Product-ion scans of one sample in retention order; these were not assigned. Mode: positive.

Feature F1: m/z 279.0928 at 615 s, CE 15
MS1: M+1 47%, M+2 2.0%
201.0463,100.0 279.0938,55.1 202.0512,18.9 173.0510,12.5 171.0358,9.4 174.0540,5.4 128.0641,4.9 248.9912,4.7 134.0978,4.2 133.0198,3.5 153.0712,3.0 183.0393,2.5 129.0703,2.4 154.0780,2.2 207.0346,2.1 183.0333,2.1 182.1518,1.8 134.0236,1.7 122.9971,1.7 201.1240,1.7 194.9992,1.6 154.0980,1.5 199.1666,1.5 265.0208,1.5 179.1217,1.3 149.0841,1.3 178.0731,1.3 219.0617,1.2

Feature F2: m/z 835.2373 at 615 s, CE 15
357.0676,100.0 356.0687,95.6 281.0492,72.1 355.0677,67.6 221.0850,62.2 283.0471,43.6 266.9988,38.1 207.0335,29.0 147.0656,26.1 282.0491,21.4 341.0189,21.2 342.0168,18.8 223.0844,18.3 222.0840,16.4 402.9821,16.1 268.9963,15.5 148.0637,14.1 429.0900,14.1 358.0653,13.9 208.0332,13.1 328.9642,12.8 835.2460,12.1 269.9976,11.9 719.9019,11.8 835.2253,10.8 344.0177,10.7 358.0741,10.7 267.9946,9.9

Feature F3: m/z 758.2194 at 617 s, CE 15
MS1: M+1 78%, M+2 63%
281.0501,100.0 341.0172,42.6 221.0846,33.2 282.0502,25.2 147.0651,23.3 326.9663,18.9 355.0663,17.3 283.0485,15.7 429.0866,14.7 415.0349,14.0 342.0183,13.5 207.0314,12.7 343.0151,10.9 503.1085,10.8 266.9992,10.3 324.9862,9.3 222.0887,6.9 265.0190,6.1 326.9596,6.0 149.0424,5.2 430.0884,5.1 207.0364,4.4 758.2097,4.1 327.9647,4.1 758.2301,4.0 431.0819,3.7 356.0714,3.5 356.0628,3.3

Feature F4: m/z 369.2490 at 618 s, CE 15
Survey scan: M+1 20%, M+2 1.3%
369.2479,100.0 241.1545,48.8 268.2608,17.3 324.1890,4.7 268.2684,4.4 240.1698,4.0 242.1573,3.9 116.1086,3.2 324.3239,3.2 266.9951,3.2 236.1397,3.1 213.1257,2.9 128.1094,2.9 354.0751,2.6 269.2655,2.6 167.0855,2.2 126.0925,2.2 329.9592,1.6 196.0914,1.6 193.1389,1.5 250.9658,1.5 197.1638,1.5 243.1847,1.5 258.1743,1.5 126.1059,1.4 255.1575,1.4 216.1191,1.3 140.1067,1.3

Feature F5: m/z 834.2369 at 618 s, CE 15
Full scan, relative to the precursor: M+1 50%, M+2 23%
281.0511,100.0 355.0702,83.8 356.0699,79.7 357.0680,72.5 221.0857,47.8 282.0510,37.4 147.0665,32.1 266.9964,31.7 341.0143,27.1 834.2342,25.4 268.0014,22.7 342.0172,20.8 400.9846,20.6 267.0028,17.5 222.0856,17.1 402.9794,14.0 207.0365,13.7 343.0155,13.4 358.0690,13.0 283.0504,12.7 283.0434,12.7 341.0200,12.4 417.0319,12.1 207.0307,12.1 223.0818,12.0 416.0424,10.9 328.9658,10.9 268.9922,9.9

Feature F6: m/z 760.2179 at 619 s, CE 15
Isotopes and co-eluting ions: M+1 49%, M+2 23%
281.0511,100.0 283.0487,49.2 282.0519,46.1 341.0160,35.3 760.2180,21.5 343.0141,21.1 147.0661,20.8 221.0861,20.0 222.0839,18.7 431.0829,17.9 355.0672,16.1 342.0147,14.9 207.0313,13.5 326.9633,12.2 267.0008,11.3 342.0220,9.9 416.0359,9.7 504.1066,9.5 284.0494,8.9 327.9651,8.6 415.0334,8.6 148.0696,8.3 343.0220,8.3 149.0455,8.0 430.0836,8.0 416.0470,7.5 505.1023,7.3 208.0333,7.0

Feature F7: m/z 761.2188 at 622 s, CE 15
281.0510,100.0 283.0511,46.2 221.0856,43.7 282.0503,36.6 207.0322,27.4 343.0112,27.2 147.0650,22.4 761.2104,16.9 341.0168,16.7 343.0248,16.2 208.0330,16.0 417.0317,15.6 223.0812,15.2 148.0657,14.1 503.1053,11.5 328.9617,11.3 267.0190,11.0 430.0901,10.7 342.0223,10.5 284.0507,10.2 344.0165,9.4 266.9996,9.3 357.0641,9.1 342.0145,9.1 149.0609,9.1 355.0732,8.8 149.0438,8.5 356.0714,8.3

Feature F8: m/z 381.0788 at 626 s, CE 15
192.1149,100.0 367.2016,90.3 170.0628,85.4 252.0722,84.4 133.9334,83.0 277.3001,83.0 282.2167,83.0 240.2304,80.5 173.0972,78.0 275.1789,78.0 324.3224,78.0 281.0995,75.6 225.2187,73.2 326.9741,70.8 289.1242,70.7 145.1039,68.3 145.0686,65.9 258.1840,65.9 115.0894,63.4 274.7814,63.4 343.3148,63.4 135.1172,61.0 200.1144,61.0 341.1330,61.0 133.0242,58.6 143.1222,58.6 294.1309,58.6 308.1724,58.6

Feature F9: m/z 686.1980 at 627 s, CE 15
343.0132,100.0 341.0131,74.2 147.0646,58.7 342.0220,54.9 341.0223,54.1 431.0902,53.0 266.9985,48.8 431.0812,46.2 355.0676,40.9 268.9943,39.1 281.0523,37.0 429.0872,32.5 342.0126,30.5 207.0369,27.3 207.0309,26.6 208.0347,25.5 283.0431,21.2 430.0855,20.9 269.9958,20.8 430.0943,20.8 401.9821,20.0 324.9881,19.5 325.9796,19.2 282.0468,18.5 432.0901,18.2 389.2323,17.7 440.2773,17.0 221.0828,16.3

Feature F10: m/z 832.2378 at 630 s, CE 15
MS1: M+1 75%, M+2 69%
355.0699,100.0 281.0504,79.8 221.0842,39.7 356.0684,32.9 266.9991,30.3 341.0156,19.5 147.0665,18.5 832.2372,16.0 282.0517,16.0 207.0325,13.3 400.9853,12.5 357.0717,12.0 342.0172,10.6 267.9981,10.2 326.9639,9.5 429.0877,8.8 415.0369,8.6 222.0834,8.2 283.0480,7.6 430.0848,5.2 343.0175,4.6 402.9810,3.7 503.1090,3.5 209.0278,3.3 223.0836,3.3 416.0334,3.0 148.0665,3.0 149.0455,2.8

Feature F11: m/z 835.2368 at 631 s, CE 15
356.0701,100.0 281.0512,78.6 355.0713,76.4 357.0627,55.2 282.0508,53.1 221.0863,42.8 266.9987,36.1 283.0482,35.2 358.0687,34.1 357.0709,32.6 342.0198,28.3 835.2390,27.7 147.0659,25.2 268.0002,23.2 222.0853,23.0 343.0145,20.6 207.0332,20.4 283.0571,17.9 417.0346,17.2 223.0853,16.4 355.0622,15.8 344.0146,14.7 429.0803,13.9 149.0465,13.4 148.0660,13.2 147.0620,13.2 284.0496,11.1 326.9682,11.0

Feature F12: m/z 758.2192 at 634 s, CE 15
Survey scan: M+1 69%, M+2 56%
281.0506,100.0 341.0168,38.0 147.0662,27.5 221.0843,24.5 355.0695,22.2 207.0320,20.6 342.0181,19.0 415.0342,13.4 222.0859,13.3 282.0476,12.8 282.0541,10.3 266.9995,10.1 326.9625,9.2 429.0871,9.0 283.0473,8.9 149.0452,7.8 356.0704,7.6 503.1016,7.6 416.0339,6.8 505.1069,6.7 326.9708,6.5 758.2282,6.3 430.0859,5.8 417.0333,5.7 343.0173,5.6 327.9656,5.4 758.2101,5.3 504.1041,4.9

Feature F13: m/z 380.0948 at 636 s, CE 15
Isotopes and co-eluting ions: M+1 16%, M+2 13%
157.1002,100.0 338.3022,80.3 240.1770,79.2 348.3234,71.7 176.1254,71.3 184.1089,66.0 268.1711,62.3 240.2302,61.5 280.0404,60.4 316.1825,60.4 173.0060,58.5 241.2343,58.5 276.1586,58.5 340.1355,56.6 338.2014,54.9 137.0677,54.7 176.1311,52.4 249.1492,50.9 293.1876,50.9 310.8869,50.9 371.6942,50.9 309.2591,49.0 346.9256,49.0 237.0903,48.9 166.0807,47.2 212.1379,45.3 275.1752,45.3 162.0787,43.4

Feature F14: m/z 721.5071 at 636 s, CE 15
609.6997,100.0 599.2693,98.9 529.7909,85.7 582.3044,81.3 413.2221,74.7 397.6921,71.4 549.8594,71.4 721.5177,61.6 682.3922,60.4 311.2971,50.6 675.3710,46.2 496.5711,44.0 332.1917,42.9 544.2905,42.9 659.2571,42.9 721.5012,41.8 650.2363,37.4 133.0844,36.3 668.8889,35.2 105.0695,34.1 688.3971,34.1 665.2924,33.0 516.2458,31.9 685.3723,29.7 702.7256,29.7 705.2919,29.7 224.9270,28.6 441.3617,28.6

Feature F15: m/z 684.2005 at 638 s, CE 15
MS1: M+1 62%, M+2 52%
341.0173,100.0 429.0858,50.9 207.0325,37.8 355.0705,37.8 342.0175,33.0 267.0005,31.3 221.0861,28.4 281.0517,24.7 147.0668,23.9 343.0111,22.5 221.0798,13.7 431.0868,11.8 356.0726,10.8 324.9861,9.9 356.0642,9.7 400.9829,9.7 430.0914,9.6 684.2067,8.9 222.0859,8.5 684.1955,7.9 267.9968,7.2 357.0684,7.1 208.0314,6.7 283.0538,6.5 223.0676,6.2 282.0503,5.7 430.0780,5.7 325.9835,5.2

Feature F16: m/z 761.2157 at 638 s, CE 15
281.0524,100.0 283.0467,68.8 343.0162,49.9 282.0482,41.1 147.0661,38.8 342.0184,29.2 221.0863,27.3 761.2214,26.4 266.9968,24.8 328.9645,23.7 282.0546,23.4 357.0672,20.3 341.0201,20.0 431.0870,19.5 723.7160,18.9 207.0322,18.4 503.1081,17.9 149.0447,17.5 223.0859,16.6 326.9700,15.4 284.0532,14.3 324.9883,14.3 505.1058,13.9 268.9959,13.1 327.9669,13.0 344.0165,12.5 417.0402,11.7 355.0715,11.6

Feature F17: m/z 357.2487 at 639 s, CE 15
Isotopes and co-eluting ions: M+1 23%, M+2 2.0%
268.3003,100.0 357.2458,94.9 265.2779,44.3 229.1546,26.6 326.9698,24.4 141.0842,21.3 343.1990,19.1 182.0786,18.6 296.2958,18.6 185.0975,18.2 242.1495,17.7 192.1117,17.3 135.0574,16.8 136.0945,16.0 166.1366,16.0 179.0696,16.0 240.2282,16.0 154.0851,15.5 240.0273,15.5 135.0854,15.1 163.1225,14.6 197.1353,14.2 121.0910,13.7 150.0188,13.7 215.8051,13.7 145.1013,12.9 155.0914,12.9 165.1187,12.9

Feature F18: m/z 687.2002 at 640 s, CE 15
341.0193,100.0 221.0848,72.1 342.0208,71.8 357.0637,69.8 343.0137,58.5 431.0906,56.7 223.0813,49.8 430.0911,47.2 222.0864,37.7 207.0333,36.5 432.0894,35.8 344.0197,33.0 687.1899,31.8 404.9757,31.6 324.9929,31.1 685.3702,30.7 267.0004,28.9 486.0796,28.9 147.0660,27.8 432.0740,27.1 148.0660,26.2 343.0236,26.2 433.0992,26.0 326.9792,24.3 657.7873,24.0 659.7649,24.0 358.0643,23.6 149.0695,21.4

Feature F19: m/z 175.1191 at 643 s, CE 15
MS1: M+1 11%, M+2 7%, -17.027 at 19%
116.0717,100.0 131.0755,83.9 107.0604,57.1 148.0790,57.1 129.0144,53.6 142.0816,48.2 130.0666,42.8 112.0858,41.1 117.0742,35.7 135.0426,30.3 102.0944,29.5 173.0854,26.8

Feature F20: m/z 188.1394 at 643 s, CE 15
141.0708,100.0 100.0772,97.8 145.0493,82.6 161.0811,80.4 177.1128,80.2 136.0868,67.4 161.1067,63.0 144.0579,56.5 164.1037,56.2 176.1051,51.8 143.1178,47.8 126.0551,45.7 151.0524,45.7 110.0609,43.5 176.0934,39.1 133.0268,34.5 128.1083,32.6 133.0152,32.6 149.1081,32.6

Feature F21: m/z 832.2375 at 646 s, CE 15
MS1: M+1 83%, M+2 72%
355.0687,100.0 281.0505,67.7 221.0849,47.8 356.0696,33.1 341.0154,28.5 266.9998,26.2 207.0328,20.5 282.0514,18.0 147.0660,12.7 832.2356,11.3 326.9625,10.9 357.0648,10.7 268.0004,10.6 429.0893,10.4 342.0165,9.0 415.0336,7.8 357.0741,7.4 222.0872,6.4 400.9823,6.1 430.0853,5.7 416.0358,4.7 283.0514,4.6 343.0119,4.6 268.9977,3.7 283.0432,3.4 663.7144,3.2 489.0530,3.1 402.9851,3.1

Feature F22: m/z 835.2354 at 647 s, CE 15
357.0649,100.0 281.0506,90.0 355.0656,77.5 283.0466,64.9 282.0494,64.4 356.0701,54.3 835.2346,48.3 221.0823,48.1 147.0675,42.4 341.0176,39.4 267.0015,38.6 355.0731,33.8 222.0845,30.9 343.0145,28.6 268.9975,26.7 402.9824,21.2 207.0326,21.1 221.0887,20.8 284.0470,19.7 223.0820,19.3 417.0333,19.2 149.0641,17.7 208.0353,17.0 429.0892,15.9 505.1074,15.8 430.0891,14.8 268.0043,14.7 269.9962,14.7

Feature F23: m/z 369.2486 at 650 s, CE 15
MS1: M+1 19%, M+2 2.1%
369.2490,100.0 241.1545,58.1 268.2620,15.0 242.1568,6.6 240.1687,4.2 296.1945,3.8 128.1066,3.7 195.1118,3.7 144.1026,3.5 168.1038,3.3 267.0006,3.3 324.3199,3.3 126.0921,2.7 182.1232,2.7 116.1105,2.6 240.1766,2.4 213.1244,2.3 116.1061,2.3 199.1453,2.2 326.9622,2.2 129.1025,2.1 101.0194,1.9 214.1010,1.8 227.1403,1.7 324.1927,1.7 226.1517,1.6 269.2654,1.6 153.1012,1.4

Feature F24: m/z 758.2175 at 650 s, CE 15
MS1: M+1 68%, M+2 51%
281.0510,100.0 341.0166,38.3 221.0841,37.1 147.0658,26.0 207.0327,24.8 282.0524,23.5 758.2142,17.8 429.0881,17.4 326.9651,17.3 415.0350,17.0 355.0674,15.9 266.9986,14.4 342.0163,13.0 283.0468,12.6 341.0237,12.2 416.0376,9.7 222.0844,8.0 503.0990,7.9 503.1123,7.4 504.1049,7.1 324.9871,6.9 149.0432,6.0 431.0850,5.7 342.0255,4.3 343.0206,4.2 299.0626,4.1 400.9853,4.0 357.0641,4.0

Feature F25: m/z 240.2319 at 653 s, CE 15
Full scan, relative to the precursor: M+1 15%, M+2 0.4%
240.2346,100.0 152.1481,75.0 195.1471,73.1 168.0835,71.1 193.1703,71.0 185.1077,69.2 223.1605,65.4 108.0838,55.8 222.0853,53.9 196.0425,51.9 233.1625,46.1 181.1677,44.2 170.0926,42.3 154.0791,40.4 177.0519,40.4 104.1066,36.5 116.0346,36.5 138.0166,36.5 168.1423,36.5 208.0513,36.5 223.0304,36.5 152.0861,34.6 169.1051,32.1 145.0631,30.8 150.1263,30.8 198.1618,30.8 217.0856,30.8 144.1009,28.9

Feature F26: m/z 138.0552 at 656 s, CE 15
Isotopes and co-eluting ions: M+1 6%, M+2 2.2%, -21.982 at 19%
122.6480,100.0

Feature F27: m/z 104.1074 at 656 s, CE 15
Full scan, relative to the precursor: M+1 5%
104.2788,100.0

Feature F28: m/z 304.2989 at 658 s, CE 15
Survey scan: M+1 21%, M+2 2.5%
212.2369,100.0 304.3009,56.8 262.1810,14.7 130.0494,11.3 272.1636,11.2 107.1204,9.1 231.1305,9.0 255.7352,8.3 267.0018,7.9 213.2397,7.5 250.9636,7.5 206.1108,6.6 132.0456,5.8 110.0587,5.7 115.0555,5.7 193.2342,5.5 250.1522,5.5 126.0895,5.4 162.0222,5.4 242.1488,5.4 188.1129,5.3 116.0181,5.1 204.1222,5.1 244.9847,5.1 124.0754,4.9 168.0650,4.7 243.1556,4.7 301.1862,4.7

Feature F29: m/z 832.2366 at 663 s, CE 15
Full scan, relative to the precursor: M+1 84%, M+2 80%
355.0695,100.0 281.0507,78.0 221.0835,37.8 356.0710,35.4 266.9989,29.9 341.0160,24.0 207.0319,23.0 282.0509,22.9 221.0878,19.1 357.0714,12.6 342.0178,11.9 326.9679,10.6 147.0638,9.9 832.2398,9.4 267.9981,8.9 429.0835,8.8 400.9846,8.3 222.0825,8.3 283.0471,7.4 147.0689,7.1 415.0350,6.9 222.0872,5.3 357.0624,4.7 416.0422,4.7 149.0443,4.6 503.1062,4.4 223.0854,4.3 832.2270,4.2

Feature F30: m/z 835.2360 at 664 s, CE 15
355.0704,100.0 356.0678,84.3 221.0854,76.6 281.0514,59.1 357.0703,56.2 282.0526,38.4 223.0831,37.5 266.9958,36.5 283.0451,35.8 147.0674,33.7 357.0622,33.3 343.0173,29.0 358.0730,25.3 341.0157,24.3 401.9843,23.3 268.9947,23.1 207.0297,21.9 835.2408,20.7 402.9806,19.0 207.0367,18.8 268.0019,16.5 417.0352,15.3 342.0158,14.7 328.9677,14.4 222.0862,14.3 505.1017,13.9 779.1752,12.5 417.0468,12.5

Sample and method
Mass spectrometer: Waters SYNAPT G2-S
